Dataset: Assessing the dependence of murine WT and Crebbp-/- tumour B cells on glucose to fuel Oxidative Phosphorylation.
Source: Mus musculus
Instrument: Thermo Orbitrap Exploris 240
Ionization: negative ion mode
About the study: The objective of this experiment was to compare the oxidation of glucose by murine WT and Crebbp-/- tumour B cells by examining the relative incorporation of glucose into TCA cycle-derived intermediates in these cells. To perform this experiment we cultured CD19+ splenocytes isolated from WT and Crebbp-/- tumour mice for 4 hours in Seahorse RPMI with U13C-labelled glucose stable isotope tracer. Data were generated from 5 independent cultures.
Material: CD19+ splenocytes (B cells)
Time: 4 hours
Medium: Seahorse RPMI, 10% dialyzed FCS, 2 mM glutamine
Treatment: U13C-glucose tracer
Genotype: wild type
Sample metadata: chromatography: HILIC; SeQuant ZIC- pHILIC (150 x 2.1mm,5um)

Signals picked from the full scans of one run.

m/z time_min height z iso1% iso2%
74.025 8.21 3.8e5 - - -
331.055 8.21 1.8e5 1 16 -
110.985 8.21 1.8e5 - - -
149.056 8.21 1.3e5 - - -
353.037 8.21 9.8e4 - - -
327.997 8.21 8.4e4 - - -
204.051 8.21 6.2e4 - - -
737.257 8.21 5.8e4 1 42 -
83.014 8.21 5.7e4 - - -
695.206 8.21 5.5e4 - - -
317.057 8.21 4.8e4 - - -
542.132 8.21 4.2e4 - - -
322.008 8.21 3.9e4 - - -
506.085 8.21 3.7e4 - - -
165.019 8.22 7.0e5 1 11 -
245.971 8.22 5.5e5 - - -
272.883 8.22 5.2e5 - - -
183.971 8.22 4.3e5 - - -
195.906 8.22 2.8e5 - - -
548.151 8.22 2.4e5 1 27 -
397.988 8.22 2.4e5 1 16 -
201.981 8.22 1.9e5 - - -
104.035 8.22 1.8e5 - - -
359.045 8.22 1.4e5 1 21 -
192.911 8.22 9.8e4 - - -
350.860 8.22 9.0e4 - - -
383.084 8.22 8.6e4 - - -
136.991 8.22 7.9e4 - - -
273.883 8.22 7.6e4 - - -
100.934 8.22 6.2e4 - - -
390.981 8.22 5.9e4 - - -
184.970 8.22 5.2e4 - - -
227.961 8.22 5.1e4 - - -
396.166 8.22 3.8e4 - - -
401.960 8.22 3.8e4 - - -
196.903 8.22 3.7e4 - - -
243.062 8.22 3.6e4 - - -
76.031 8.22 3.3e4 - - -
294.993 8.22 3.2e4 - - -
147.052 8.22 3.2e4 - - -
214.049 8.24 4.9e5 - - -
173.046 8.24 1.3e5 - - -
117.929 8.24 7.1e4 - - -
425.136 8.24 6.2e4 - - -
491.108 8.24 4.6e4 - - -
198.992 8.24 3.7e4 - - -
528.080 8.24 3.6e4 - - -
217.059 8.24 3.3e4 - - -
103.999 8.25 3.2e5 - - -
202.003 8.25 1.5e5 - - -
307.115 8.25 5.5e4 - - -
189.040 8.25 4.9e4 - - -
191.020 8.27 6.9e5 - - -
320.011 8.27 6.2e5 1 4 -
208.020 8.27 2.5e5 - - -
267.072 8.27 1.1e5 - - -
329.124 8.27 8.5e4 - - -
76.988 8.27 8.4e4 - - -
590.204 8.27 6.9e4 - - -
321.010 8.27 4.8e4 - - -
498.147 8.27 3.6e4 - - -
170.035 8.27 3.4e4 - - -
357.071 8.29 9.7e4 - - -
241.996 8.29 5.6e4 - - -
209.030 8.30 2.0e5 - - -
273.992 8.30 6.3e4 - - -
278.001 8.30 4.9e4 - - -
162.960 8.30 3.4e4 - - -
206.047 8.32 1.8e5 - - -
154.947 8.32 1.3e5 - - -
351.094 8.32 1.2e5 - - -
232.925 8.32 1.0e5 - - -
377.142 8.32 8.8e4 - - -
276.932 8.32 8.4e4 - - -
329.112 8.32 8.0e4 - - -
173.958 8.32 7.5e4 - - -
174.955 8.32 4.5e4 - - -
208.935 8.32 4.2e4 - - -
272.019 8.32 4.0e4 - - -
540.200 8.32 3.8e4 - - -
313.931 8.32 3.7e4 - - -
250.037 8.33 5.8e4 - - -
122.968 8.33 4.6e4 - - -
562.182 8.33 4.1e4 - - -
298.914 8.33 4.0e4 - - -
355.098 8.33 3.7e4 - - -
373.076 8.33 3.2e4 - - -
301.065 8.35 2.3e5 1 16 -
349.120 8.35 1.6e5 - - -
323.047 8.35 4.6e4 - - -
180.952 8.35 4.3e4 - - -
244.059 8.36 6.6e5 1 6 -
182.059 8.36 4.5e5 - - -
78.959 8.36 1.8e5 - - -
135.040 8.36 1.5e5 - - -
280.036 8.36 4.4e4 - - -
359.060 8.36 4.1e4 - - -
122.985 8.36 3.6e4 - - -
512.153 8.36 3.4e4 - - -
489.143 8.36 3.3e4 - - -
337.078 8.38 2.5e5 - - -
548.166 8.38 6.5e4 - - -
653.182 8.38 3.9e4 - - -
526.184 8.39 9.9e4 - - -
631.200 8.39 4.6e4 - - -
492.098 8.39 4.4e4 - - -
195.033 8.39 4.2e4 - - -
470.116 8.41 1.4e5 - - -
393.074 8.41 6.1e4 - - -
92.035 8.41 3.3e4 - - -
315.096 8.42 2.9e5 1 11 -
448.134 8.42 1.3e5 - - -
625.136 8.42 1.0e5 1 25 -
659.222 8.42 5.8e4 - - -
461.096 8.42 4.6e4 - - -
132.009 8.42 3.7e4 - - -
329.061 8.42 3.5e4 - - -
836.223 8.42 3.5e4 - - -
132.024 8.42 3.3e4 - - -
116.929 8.44 5.5e5 - - -
115.004 8.44 5.2e5 - - -
114.020 8.44 2.1e5 - - -
100.934 8.44 1.1e5 - - -
681.204 8.44 1.1e5 1 23 -
125.965 8.44 1.0e5 - - -
458.034 8.44 1.0e5 - - -
165.058 8.44 9.2e4 - - -
123.946 8.44 6.4e4 - - -
669.121 8.44 5.0e4 - - -
156.030 8.44 4.9e4 - - -
480.016 8.44 4.9e4 - - -
160.062 8.44 3.9e4 - - -
463.077 8.44 3.9e4 - - -
591.072 8.44 3.9e4 - - -
391.023 8.44 3.7e4 - - -
442.069 8.45 5.2e5 1 19 8
498.137 8.45 3.5e5 1 21 -
309.032 8.45 3.1e5 - - -
436.052 8.45 2.1e5 1 22 -
265.068 8.45 1.2e5 - - -
554.206 8.45 1.2e5 1 28 -
236.004 8.45 1.1e5 - - -
290.060 8.45 9.6e4 - - -
653.158 8.45 8.8e4 - - -
309.019 8.45 7.5e4 - - -
458.043 8.45 6.8e4 - - -
709.226 8.45 6.6e4 - - -
289.026 8.45 6.3e4 - - -
420.075 8.45 5.6e4 - - -
88.988 8.45 3.8e4 - - -
490.983 8.45 3.3e4 - - -
155.016 8.45 3.2e4 - - -
272.883 8.47 6.2e5 - - -
231.955 8.47 5.2e5 - - -
143.976 8.47 2.2e5 - - -
303.024 8.47 2.1e5 - - -
317.979 8.47 1.1e5 - - -
464.051 8.47 9.8e4 1 24 -
196.905 8.47 7.1e4 - - -
675.140 8.47 7.0e4 - - -
597.089 8.47 5.1e4 - - -
320.988 8.47 4.7e4 - - -
313.981 8.47 3.9e4 - - -
483.078 8.47 3.9e4 - - -
647.140 8.47 3.6e4 - - -
444.045 8.47 3.4e4 - - -
520.119 8.49 2.0e5 1 20 -
187.988 8.49 1.5e5 - - -
303.015 8.49 1.4e5 1 14 -
273.883 8.49 1.2e5 - - -
350.860 8.49 1.1e5 - - -
409.969 8.49 5.6e4 - - -
172.010 8.49 5.6e4 - - -
325.006 8.49 4.4e4 - - -
514.102 8.49 4.4e4 - - -
407.008 8.49 3.4e4 - - -
141.092 8.49 3.4e4 - - -
313.004 8.49 3.3e4 - - -
331.014 8.50 1.1e5 - - -
251.989 8.50 9.5e4 - - -
324.997 8.50 7.6e4 - - -
169.986 8.50 7.0e4 - - -
525.069 8.50 4.2e4 - - -
310.035 8.50 4.2e4 - - -
154.012 8.52 3.8e5 - - -
305.995 8.52 3.2e5 - - -
365.100 8.53 2.6e5 1 16 -
383.973 8.53 2.3e5 1 15 12
343.056 8.53 1.0e5 - - -
227.980 8.53 6.9e4 - - -
576.188 8.53 5.6e4 - - -
321.074 8.53 4.9e4 - - -
542.101 8.53 3.9e4 - - -
194.005 8.55 2.5e5 - - -
334.126 8.55 1.8e5 - - -
259.976 8.55 8.7e4 - - -
395.930 8.55 3.7e4 - - -
189.077 8.55 3.5e4 - - -
327.978 8.55 3.2e4 - - -
173.009 8.58 4.0e4 - - -
